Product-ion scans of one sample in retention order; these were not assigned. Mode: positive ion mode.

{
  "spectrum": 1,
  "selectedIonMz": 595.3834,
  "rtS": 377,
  "productMz": [104.1139, 133.9816, 171.0726, 185.0105, 200.1066, 214.0697, 270.8258, 308.2527, 313.2877, 323.0898, 335.2269, 345.1715, 347.1645, 365.0239, 375.2401, 387.1196, 419.2499, 428.3256, 432.1436, 439.2602, 450.2824, 458.8544, 471.2859, 496.0902, 509.2828, 509.8192, 510.2720, 551.2916, 553.5294, 556.6627, 564.0449, 565.3419, 587.0858, 593.1914, 593.3515, 595.3808],
  "intensity": [4, 2, 2, 2, 3, 1, 3, 2, 1, 1, 1, 3, 3, 3, 2, 2, 2, 1, 2, 1, 2, 1, 2, 2, 3, 2, 3, 2, 1, 2, 2, 2, 1, 1, 1, 100]
}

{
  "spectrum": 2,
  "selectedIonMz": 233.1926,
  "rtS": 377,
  "productMz": [102.0764, 112.9979, 115.9850, 131.0053, 135.0091, 137.1394, 149.0157, 149.9499, 152.0260, 167.0271, 177.1407, 179.0797, 179.1278, 180.1105, 188.1278, 189.0237, 189.1200, 191.1216, 193.9763, 197.0656, 198.1208, 199.1173, 202.1341, 209.1418, 210.1680, 217.1623, 227.1064, 229.1135, 231.0917, 233.1929],
  "intensity": [10, 6, 7, 6, 10, 6, 32, 8, 6, 17, 14, 6, 8, 10, 9, 7, 10, 11, 8, 6, 26, 8, 9, 6, 11, 19, 9, 6, 9, 100]
}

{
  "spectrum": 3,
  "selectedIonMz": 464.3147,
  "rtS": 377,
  "productMz": [99.1255, 107.0781, 111.1109, 124.0190, 136.0674, 136.0838, 140.1550, 159.1224, 194.9396, 198.0570, 210.1430, 277.2697, 283.1934, 292.3011, 293.3094, 296.2152, 309.9830, 310.3176, 311.2991, 315.2067, 315.2401, 320.9933, 325.2748, 327.2891, 360.4287, 374.8097, 378.6910, 390.1614, 393.1091, 420.0176, 431.2574, 445.5066, 446.3018, 448.2737, 462.2647, 464.3082],
  "intensity": [4, 6, 4, 5, 4, 8, 5, 5, 4, 10, 4, 4, 4, 19, 9, 4, 6, 11, 4, 4, 9, 5, 5, 14, 5, 4, 4, 4, 6, 5, 4, 4, 5, 4, 7, 100]
}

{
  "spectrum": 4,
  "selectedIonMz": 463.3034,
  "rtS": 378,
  "productMz": [97.1106, 111.0499, 127.0401, 128.0502, 137.1356, 138.1049, 140.0694, 142.0692, 142.8920, 151.0829, 156.0845, 165.0976, 166.1020, 177.1726, 184.8774, 210.0561, 237.1170, 292.3039, 293.3102, 310.3154, 313.0432, 321.2256, 327.3015, 339.2221, 357.2740, 361.2334, 369.0463, 371.7282, 377.1945, 390.2804, 399.2364, 417.2333, 419.2227, 427.3338, 437.8887, 463.3027],
  "intensity": [3, 1, 2, 2, 2, 2, 2, 3, 2, 1, 1, 5, 2, 2, 1, 2, 2, 13, 2, 9, 2, 2, 4, 2, 2, 1, 1, 2, 4, 2, 2, 2, 2, 2, 2, 100]
}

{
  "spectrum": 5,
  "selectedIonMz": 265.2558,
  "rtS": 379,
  "productMz": [74.9839, 81.0759, 83.0920, 85.0714, 93.0767, 95.0926, 97.1065, 107.0928, 109.1073, 111.0876, 111.1230, 113.1040, 115.0790, 121.1060, 122.1073, 123.1207, 124.1214, 125.0978, 127.1214, 135.1250, 136.1266, 137.1379, 139.1157, 149.1381, 163.1523, 165.1694, 177.1673, 191.1874, 231.0930, 243.0628, 247.2085, 247.2442, 248.2501, 259.1201, 260.1374, 265.2553],
  "intensity": [2, 8, 16, 2, 6, 18, 13, 9, 11, 6, 8, 4, 2, 4, 3, 3, 3, 3, 3, 15, 3, 6, 4, 11, 8, 3, 3, 8, 2, 3, 5, 34, 6, 6, 3, 100]
}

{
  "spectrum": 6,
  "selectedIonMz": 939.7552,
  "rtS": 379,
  "productMz": [321.2128, 339.2231, 340.2253, 345.2395, 357.2335, 358.2357, 375.2438, 376.2474, 639.4879, 640.4908, 641.4925],
  "intensity": [9, 38, 6, 9, 46, 8, 20, 4, 100, 38, 8]
}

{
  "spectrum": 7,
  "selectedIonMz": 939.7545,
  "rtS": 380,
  "productMz": [321.2121, 339.2224, 340.2253, 345.2404, 357.2337, 358.2372, 375.2438, 639.4882, 640.4907, 641.4917],
  "intensity": [9, 41, 7, 11, 43, 8, 20, 100, 39, 9]
}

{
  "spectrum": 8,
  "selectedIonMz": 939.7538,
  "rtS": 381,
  "productMz": [321.2133, 339.2231, 340.2274, 345.2404, 357.2322, 358.2362, 375.2431, 376.2464, 639.4885, 640.4901, 641.4923],
  "intensity": [10, 43, 11, 7, 44, 10, 23, 4, 100, 42, 7]
}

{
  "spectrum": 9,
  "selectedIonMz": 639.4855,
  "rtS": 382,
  "productMz": [298.1481, 321.2125, 322.2144, 337.0987, 339.1468, 339.1736, 339.2237, 340.2231, 341.2309, 357.2319, 357.7137, 358.1947, 358.2376, 375.2031, 375.2450, 398.2634, 490.3592, 593.3585, 610.9144, 619.3752, 639.4877],
  "intensity": [4, 29, 5, 4, 5, 6, 100, 18, 4, 73, 3, 5, 15, 3, 38, 5, 4, 3, 3, 3, 86]
}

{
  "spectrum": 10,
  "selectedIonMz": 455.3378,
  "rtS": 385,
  "productMz": [83.0909, 97.0765, 118.9230, 121.1111, 148.1218, 149.1497, 155.0133, 198.0571, 216.0484, 216.0647, 225.0112, 238.0547, 247.2237, 279.1298, 282.2763, 299.2405, 313.2745, 314.2724, 339.2268, 355.2008, 375.2499, 376.3936, 378.9085, 384.2903, 387.2455, 407.8624, 411.2725, 412.2984, 427.7611, 434.2800, 436.2711, 443.7354, 446.0729, 453.1144, 453.3382, 455.3394],
  "intensity": [10, 6, 6, 16, 5, 5, 6, 9, 6, 7, 6, 7, 7, 6, 9, 5, 47, 9, 9, 7, 6, 7, 7, 7, 5, 5, 8, 9, 6, 7, 14, 7, 5, 5, 5, 100]
}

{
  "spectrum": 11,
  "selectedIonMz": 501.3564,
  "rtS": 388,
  "productMz": [81.0757, 95.0919, 105.0733, 155.0197, 159.1284, 165.0980, 173.0277, 176.1578, 180.9717, 181.9709, 205.0763, 207.0194, 212.9983, 225.1046, 232.1650, 233.0156, 234.9225, 257.2501, 294.2490, 294.3310, 303.1723, 313.2893, 337.1043, 339.2302, 355.2193, 400.7932, 401.0347, 413.1663, 414.2314, 436.1950, 443.2540, 452.2041, 477.2502, 499.2118, 499.3852, 501.3566],
  "intensity": [5, 5, 7, 6, 7, 8, 7, 5, 5, 7, 6, 4, 6, 5, 7, 5, 9, 5, 8, 5, 5, 9, 5, 5, 5, 9, 5, 6, 6, 6, 7, 7, 6, 7, 11, 100]
}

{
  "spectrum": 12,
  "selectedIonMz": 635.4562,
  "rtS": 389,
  "productMz": [321.2437, 337.1060, 337.2085, 338.1031, 338.2146, 343.2236, 355.2173, 356.2226, 357.2190, 373.2283, 374.2335, 377.2126, 635.4575],
  "intensity": [7, 10, 16, 3, 3, 5, 100, 19, 4, 67, 14, 3, 82]
}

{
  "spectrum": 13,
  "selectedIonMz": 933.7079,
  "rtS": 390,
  "productMz": [337.2073, 343.2245, 355.2182, 356.2206, 373.2283, 374.2323, 635.4578, 636.4602, 637.4614, 641.4729],
  "intensity": [10, 35, 54, 11, 38, 7, 100, 41, 8, 3]
}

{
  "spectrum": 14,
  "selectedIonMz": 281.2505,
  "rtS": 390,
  "productMz": [79.0617, 81.0777, 83.0922, 85.0721, 95.0915, 97.1078, 105.0769, 107.0921, 109.1070, 111.1233, 119.0930, 121.1060, 123.1236, 125.1389, 133.1092, 135.1211, 137.1032, 137.1364, 139.1186, 141.1321, 142.1386, 147.1195, 151.1176, 161.1371, 165.1337, 169.1643, 179.1833, 193.1656, 235.2411, 236.2503, 245.2282, 253.2585, 254.2622, 263.2418, 264.2429, 281.2487],
  "intensity": [12, 48, 30, 8, 26, 37, 6, 35, 30, 15, 10, 8, 51, 11, 14, 7, 7, 6, 7, 100, 14, 12, 9, 11, 6, 7, 6, 6, 12, 6, 30, 29, 6, 15, 7, 19]
}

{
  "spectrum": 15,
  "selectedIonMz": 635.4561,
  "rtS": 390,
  "productMz": [321.2411, 337.1068, 337.2096, 355.2183, 356.2195, 373.2293, 374.2326, 375.2393, 635.4551],
  "intensity": [12, 12, 18, 100, 19, 73, 14, 3, 68]
}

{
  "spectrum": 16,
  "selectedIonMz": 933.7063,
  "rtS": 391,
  "productMz": [337.2053, 343.2250, 355.2173, 356.2218, 373.2278, 374.2331, 635.4571, 636.4594, 637.4655, 641.4733],
  "intensity": [10, 22, 38, 6, 32, 6, 100, 33, 7, 4]
}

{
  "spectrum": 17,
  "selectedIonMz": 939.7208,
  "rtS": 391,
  "productMz": [343.1670, 343.2237, 344.2250, 355.2184, 356.2183, 373.2299, 374.2325, 635.4539, 636.4589, 637.4655, 639.4513, 641.4727, 642.4797],
  "intensity": [4, 100, 17, 6, 5, 5, 5, 5, 14, 11, 6, 26, 10]
}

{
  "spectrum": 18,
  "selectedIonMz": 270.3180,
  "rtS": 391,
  "productMz": [82.9553, 83.0947, 85.1002, 86.1136, 95.0928, 107.0943, 111.0498, 136.0035, 140.1602, 167.0244, 196.1241, 197.0179, 199.0673, 210.9654, 211.2079, 221.0378, 239.1688, 264.8702, 270.3220],
  "intensity": [4, 5, 4, 6, 5, 4, 4, 3, 4, 4, 5, 4, 3, 4, 4, 3, 5, 4, 100]
}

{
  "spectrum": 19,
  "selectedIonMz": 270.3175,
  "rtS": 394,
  "productMz": [83.0916, 84.9654, 85.0907, 85.1079, 98.9819, 111.1225, 112.1314, 127.1529, 140.9881, 172.1088, 178.9360, 201.1679, 207.1773, 222.9226, 229.2182, 246.0515, 270.3200],
  "intensity": [9, 4, 5, 7, 5, 13, 6, 5, 3, 5, 3, 4, 3, 3, 5, 6, 100]
}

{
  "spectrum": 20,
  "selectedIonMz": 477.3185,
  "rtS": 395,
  "productMz": [81.0792, 104.0599, 110.1107, 117.0162, 136.0636, 136.0847, 137.0870, 138.0798, 153.1195, 165.0819, 165.0959, 180.1289, 189.1378, 191.1064, 266.2567, 279.2031, 293.0742, 300.2660, 301.1608, 306.3348, 322.2668, 322.7700, 324.2664, 329.2541, 329.7529, 330.2065, 330.2618, 340.3013, 342.2361, 343.2397, 445.2143, 459.3044, 460.3098, 474.3032, 475.3323, 477.3127],
  "intensity": [10, 28, 9, 11, 11, 100, 12, 13, 9, 10, 10, 10, 15, 13, 8, 9, 9, 10, 13, 9, 22, 9, 9, 46, 10, 9, 9, 11, 18, 10, 8, 37, 18, 9, 16, 30]
}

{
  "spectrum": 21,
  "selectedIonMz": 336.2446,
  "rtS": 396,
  "productMz": [83.0938, 85.1101, 95.0941, 105.0395, 109.1080, 110.1083, 112.0342, 118.9872, 125.1335, 130.9856, 131.0076, 137.1360, 141.0994, 167.0282, 180.8710, 205.1311, 206.1926, 209.1085, 211.0948, 220.9963, 223.0557, 224.1325, 225.1375, 227.1180, 233.1476, 236.2402, 294.2835, 299.1910, 316.2718, 317.2028, 318.2071, 319.3029, 320.2343, 336.2473],
  "intensity": [7, 5, 9, 6, 13, 5, 36, 5, 6, 5, 24, 6, 6, 11, 9, 8, 5, 5, 6, 5, 17, 14, 6, 5, 8, 8, 6, 15, 5, 68, 8, 7, 9, 100]
}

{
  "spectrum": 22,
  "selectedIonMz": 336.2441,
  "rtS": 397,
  "productMz": [83.0938, 112.0311, 123.1243, 131.0072, 149.0139, 167.0269, 189.0854, 203.0674, 207.2171, 218.8719, 223.0533, 223.1557, 224.0625, 224.1398, 225.2269, 262.1624, 263.2540, 268.1733, 281.1104, 281.1765, 285.1768, 299.1916, 299.2581, 300.1920, 301.7014, 302.1605, 308.0650, 315.0676, 317.2036, 317.2622, 318.2089, 333.2285, 334.3285, 336.2424],
  "intensity": [6, 19, 5, 14, 7, 5, 7, 4, 6, 8, 14, 6, 5, 12, 8, 7, 10, 4, 4, 7, 6, 13, 11, 5, 8, 7, 5, 5, 37, 6, 14, 6, 9, 100]
}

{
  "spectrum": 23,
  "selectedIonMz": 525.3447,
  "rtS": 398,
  "productMz": [83.0739, 88.0430, 109.1102, 131.0765, 146.1271, 149.0661, 149.1368, 157.1112, 178.0715, 221.0508, 239.0334, 242.0239, 274.6991, 285.2259, 289.1857, 327.2162, 339.2906, 341.2653, 341.3052, 342.3052, 359.2629, 371.2436, 383.3598, 384.3911, 415.0700, 418.7283, 421.2573, 427.0349, 429.2678, 441.2687, 447.6835, 507.7831, 509.4055, 523.2144, 523.3745, 525.3455],
  "intensity": [6, 6, 7, 7, 7, 5, 5, 7, 6, 6, 6, 5, 9, 6, 8, 5, 7, 6, 32, 13, 7, 6, 10, 6, 7, 6, 7, 5, 6, 5, 8, 6, 5, 7, 13, 100]
}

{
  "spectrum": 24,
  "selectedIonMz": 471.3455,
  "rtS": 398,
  "productMz": [80.9509, 85.0376, 106.0115, 131.0032, 159.1210, 166.0720, 226.1653, 227.0927, 235.9521, 263.1794, 274.9598, 281.2295, 285.1401, 299.1980, 299.2627, 313.2780, 315.1781, 317.1984, 322.2652, 327.2890, 328.2884, 329.2556, 348.2592, 369.3521, 372.0948, 376.0048, 385.0818, 404.9636, 409.2343, 426.3685, 429.0330, 429.2394, 447.1627, 451.3378, 453.2972, 471.3393],
  "intensity": [8, 8, 8, 8, 9, 6, 12, 6, 6, 8, 10, 5, 6, 7, 15, 6, 6, 10, 6, 6, 12, 9, 7, 5, 6, 6, 6, 6, 10, 9, 7, 6, 9, 8, 5, 100]
}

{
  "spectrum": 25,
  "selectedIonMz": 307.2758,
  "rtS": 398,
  "productMz": [119.0902, 133.0804, 143.1147, 165.1669, 171.1253, 177.1679, 194.9815, 210.1531, 210.1859, 221.0310, 238.2587, 240.0996, 242.9001, 248.0512, 266.2337, 266.2563, 267.2266, 274.1555, 282.1072, 295.7086, 305.2238, 307.2771],
  "intensity": [7, 6, 7, 5, 7, 5, 5, 6, 8, 6, 5, 7, 5, 7, 5, 6, 4, 7, 7, 7, 4, 100]
}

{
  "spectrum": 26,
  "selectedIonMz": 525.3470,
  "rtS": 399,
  "productMz": [81.0759, 88.0446, 95.0912, 106.0555, 120.0847, 155.0075, 166.0420, 173.0284, 191.1890, 252.9085, 260.0550, 261.1463, 265.2529, 288.8930, 293.0533, 293.2188, 339.2977, 340.2391, 341.3093, 342.3146, 348.0439, 348.7619, 353.3140, 355.1021, 402.2294, 421.2703, 426.8264, 453.0047, 457.2766, 464.2361, 471.3551, 481.3686, 487.2190, 501.1030, 508.3022, 525.3483],
  "intensity": [8, 23, 8, 9, 8, 7, 8, 9, 7, 8, 16, 10, 8, 10, 9, 7, 15, 12, 49, 19, 8, 8, 8, 14, 13, 15, 11, 8, 9, 13, 7, 9, 7, 7, 23, 100]
}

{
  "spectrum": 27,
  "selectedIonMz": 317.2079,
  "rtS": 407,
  "productMz": [149.0606, 150.0070, 185.1016, 191.0699, 228.2353, 231.1217, 261.1218, 281.3356, 301.1908, 317.2083],
  "intensity": [15, 9, 4, 4, 4, 4, 5, 7, 5, 100]
}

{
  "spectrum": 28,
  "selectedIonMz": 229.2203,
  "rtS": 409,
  "productMz": [81.0764, 83.0581, 83.0915, 85.1084, 89.0665, 95.0923, 97.0705, 97.1065, 98.1114, 99.1219, 101.0658, 103.0827, 107.0786, 109.1104, 115.0730, 117.0839, 117.0945, 121.1057, 125.1027, 135.1231, 142.9961, 149.0025, 153.1344, 156.0975, 159.1456, 163.1546, 164.1613, 177.1500, 187.9905, 191.1868, 196.1242, 205.1797, 210.0618, 229.2187],
  "intensity": [10, 18, 4, 12, 12, 13, 10, 4, 6, 4, 5, 35, 7, 4, 6, 4, 5, 5, 4, 4, 5, 3, 6, 5, 4, 5, 6, 4, 4, 5, 5, 4, 5, 100]
}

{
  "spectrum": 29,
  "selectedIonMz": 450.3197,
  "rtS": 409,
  "productMz": [85.0368, 113.1078, 132.0537, 142.9531, 154.0361, 155.0195, 156.1397, 165.1018, 166.1011, 197.9898, 285.2420, 294.2699, 301.1574, 309.6885, 314.1644, 317.2096, 325.7143, 349.1534, 360.3265, 363.0276, 363.1880, 388.1752, 389.2210, 404.3139, 405.1790, 405.2141, 408.1497, 417.2312, 428.1978, 448.2114, 448.3377, 450.3201],
  "intensity": [8, 11, 7, 6, 6, 9, 6, 10, 10, 9, 5, 9, 8, 9, 8, 5, 9, 6, 6, 5, 6, 6, 11, 8, 6, 6, 7, 6, 5, 5, 6, 100]
}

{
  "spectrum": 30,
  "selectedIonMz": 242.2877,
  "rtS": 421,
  "productMz": [97.0717, 135.1284, 191.1692, 226.2152, 242.2886],
  "intensity": [10, 11, 8, 7, 100]
}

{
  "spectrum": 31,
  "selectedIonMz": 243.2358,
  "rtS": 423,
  "productMz": [79.0618, 83.0576, 83.0734, 83.0942, 85.0958, 85.1092, 86.1097, 89.0664, 95.0890, 97.0731, 97.1043, 98.0757, 103.0791, 108.0578, 109.1021, 115.0789, 121.1048, 181.1587, 205.1746, 221.1528, 230.1550, 241.2275, 243.2351],
  "intensity": [5, 6, 5, 5, 5, 20, 6, 22, 4, 7, 8, 5, 5, 6, 4, 7, 5, 4, 5, 4, 6, 7, 100]
}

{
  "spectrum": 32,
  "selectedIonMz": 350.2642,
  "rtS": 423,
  "productMz": [151.9948, 168.1778, 179.0756, 179.1290, 183.0957, 184.0766, 239.1360, 257.2496, 263.2054, 295.1892, 314.2815, 316.2267, 340.1731, 348.1978, 348.2480, 348.2916, 350.2622],
  "intensity": [15, 18, 20, 41, 21, 38, 15, 31, 22, 28, 18, 31, 24, 19, 18, 17, 100]
}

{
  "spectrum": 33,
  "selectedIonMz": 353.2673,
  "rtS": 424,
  "productMz": [83.0553, 86.1049, 95.0922, 97.1064, 110.1033, 121.0703, 139.1175, 153.1145, 184.0757, 185.0474, 189.0139, 226.9798, 237.1808, 264.2618, 265.2722, 265.3173, 282.0713, 287.1995, 291.2266, 292.1652, 293.0663, 306.2167, 313.2109, 313.2956, 314.3022, 331.3005, 333.2964, 339.3818, 349.3044, 349.3336, 351.2375, 353.2699],
  "intensity": [6, 5, 6, 4, 7, 5, 5, 4, 6, 7, 6, 4, 6, 5, 7, 4, 4, 9, 6, 4, 4, 7, 4, 7, 6, 5, 5, 4, 7, 7, 4, 100]
}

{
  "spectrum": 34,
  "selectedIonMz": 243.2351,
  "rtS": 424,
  "productMz": [80.9865, 81.0785, 83.0544, 83.0921, 85.0729, 85.1062, 89.0606, 95.0936, 97.1099, 101.0646, 103.0819, 104.9958, 113.1028, 117.0895, 121.1094, 139.1155, 147.1193, 153.1305, 167.1471, 189.1158, 205.1945, 220.9306, 243.2353],
  "intensity": [9, 11, 6, 10, 5, 11, 4, 4, 11, 5, 13, 5, 4, 5, 11, 4, 4, 5, 4, 8, 6, 9, 100]
}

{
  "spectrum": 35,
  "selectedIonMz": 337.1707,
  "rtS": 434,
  "productMz": [124.0967, 140.9640, 149.1350, 153.0260, 191.0057, 198.0359, 200.0586, 201.0079, 213.0202, 215.9987, 227.0285, 249.1505, 271.0976, 287.1051, 292.2679, 335.3170, 337.1675],
  "intensity": [84, 57, 51, 57, 100, 54, 46, 68, 51, 78, 59, 59, 65, 59, 65, 54, 65]
}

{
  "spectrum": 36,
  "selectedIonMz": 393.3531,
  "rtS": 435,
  "productMz": [95.0922, 97.1121, 109.1129, 121.0909, 121.1075, 123.1224, 131.0911, 133.1037, 135.1230, 145.1096, 147.1200, 149.1353, 159.1210, 161.1339, 165.1494, 165.1738, 173.0703, 173.1396, 189.1694, 201.1640, 203.1824, 204.1843, 217.1990, 229.1994, 243.2080, 253.1981, 255.1495, 256.1385, 262.1631, 263.1316, 324.2947, 330.7582, 353.1302, 353.2837, 391.3288, 393.3498],
  "intensity": [12, 10, 10, 11, 13, 17, 12, 12, 19, 8, 11, 10, 11, 17, 10, 16, 9, 10, 13, 8, 13, 15, 9, 31, 13, 8, 8, 9, 11, 8, 10, 13, 8, 8, 16, 100]
}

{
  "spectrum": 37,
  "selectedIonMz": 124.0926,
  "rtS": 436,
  "productMz": [99.9648, 115.9671, 124.0927],
  "intensity": [10, 6, 100]
}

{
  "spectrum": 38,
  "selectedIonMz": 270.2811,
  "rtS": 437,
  "productMz": [81.0767, 97.1073, 100.0925, 115.9679, 215.1860, 217.2067, 228.8757, 233.2240, 235.2296, 254.2553, 270.2819],
  "intensity": [6, 7, 6, 8, 4, 5, 4, 4, 5, 8, 100]
}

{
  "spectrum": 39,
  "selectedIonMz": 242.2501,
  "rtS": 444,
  "productMz": [83.0725, 84.0880, 85.1094, 95.0924, 99.1240, 107.9714, 111.1219, 125.1367, 157.0791, 160.1175, 161.9728, 182.1029, 203.1393, 216.1041, 227.1726, 242.2504],
  "intensity": [6, 4, 6, 5, 6, 8, 6, 5, 6, 6, 7, 6, 7, 5, 5, 100]
}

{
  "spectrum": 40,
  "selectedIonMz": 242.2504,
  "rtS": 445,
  "productMz": [81.0819, 83.0975, 85.1067, 95.0570, 96.0885, 184.8951, 196.0100, 229.0526, 240.7492, 242.2520],
  "intensity": [8, 8, 3, 4, 5, 4, 8, 6, 3, 100]
}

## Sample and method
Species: Homo sapiens
Acquired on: impact
Run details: extract: ethanol-water (9:1); clinical group: healthy; material: feces; time: day 12; method: C18 reverse phase, ESI positive, Maxis Impact HD
Data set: Malawi Legume Study
Tags: Stool, metabolomics
